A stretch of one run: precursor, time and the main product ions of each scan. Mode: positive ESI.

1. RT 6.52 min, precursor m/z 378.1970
109.105	200
131.084	216
151.109	197
154.132	187
198.225	229
286.185	194
291.209	290
317.222	212
360.220	999
361.201	275

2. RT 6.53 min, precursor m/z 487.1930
133.108	168
166.133	134
239.140	149
255.160	999
301.237	134
323.236	177
328.190	168
441.167	131
443.238	180
470.186	146

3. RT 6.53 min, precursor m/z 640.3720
89.058	297
121.065	932
133.086	792
133.096	358
165.093	999
177.115	388
209.115	358
519.186	227
623.369	287
640.363	385

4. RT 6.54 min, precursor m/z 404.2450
105.070	530
107.092	349
121.104	352
121.111	658
133.100	845
319.143	374
329.250	549
347.183	379
358.291	365
404.249	999

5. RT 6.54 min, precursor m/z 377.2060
105.075	520
120.087	528
136.075	339
196.182	734
254.212	554
259.148	355
314.206	372
319.164	999
359.184	573
359.281	545

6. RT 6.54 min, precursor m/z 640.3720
89.065	561
121.065	206
133.088	999
165.090	582
177.109	299
177.119	222
209.125	402
265.109	239
355.316	269
398.250	217

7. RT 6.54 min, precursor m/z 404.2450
91.056	402
105.070	360
119.091	401
133.104	999
163.157	443
165.034	405
203.177	368
255.216	364
301.250	451
387.266	522

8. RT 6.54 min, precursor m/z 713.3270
145.055	523
184.088	999
204.114	587
465.097	523
500.793	523
534.888	602
609.353	555
643.283	587
671.134	729
695.518	967

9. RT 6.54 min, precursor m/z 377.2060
120.084	366
123.046	427
166.128	360
197.122	294
213.058	309
224.135	314
254.210	448
296.239	505
360.062	340
377.200	999

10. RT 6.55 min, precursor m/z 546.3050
149.028	186
207.063	205
426.260	481
427.271	187
443.293	999
444.296	158
486.296	325
487.297	149
503.332	158
529.284	135

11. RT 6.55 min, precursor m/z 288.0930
119.087	176
131.094	129
137.024	239
137.034	64
159.117	104
206.047	999
207.052	96
246.144	63
251.103	75
270.223	59

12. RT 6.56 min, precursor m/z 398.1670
151.084	404
215.080	292
233.115	459
251.125	999
251.140	417
252.148	441
265.145	334
298.080	399
380.142	464
380.155	433

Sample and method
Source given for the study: cover crops
Preparation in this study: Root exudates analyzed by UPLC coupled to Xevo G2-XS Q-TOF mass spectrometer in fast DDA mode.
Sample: material: root exudate
Data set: CoverCrop RootExudates LCMS/MS DDA
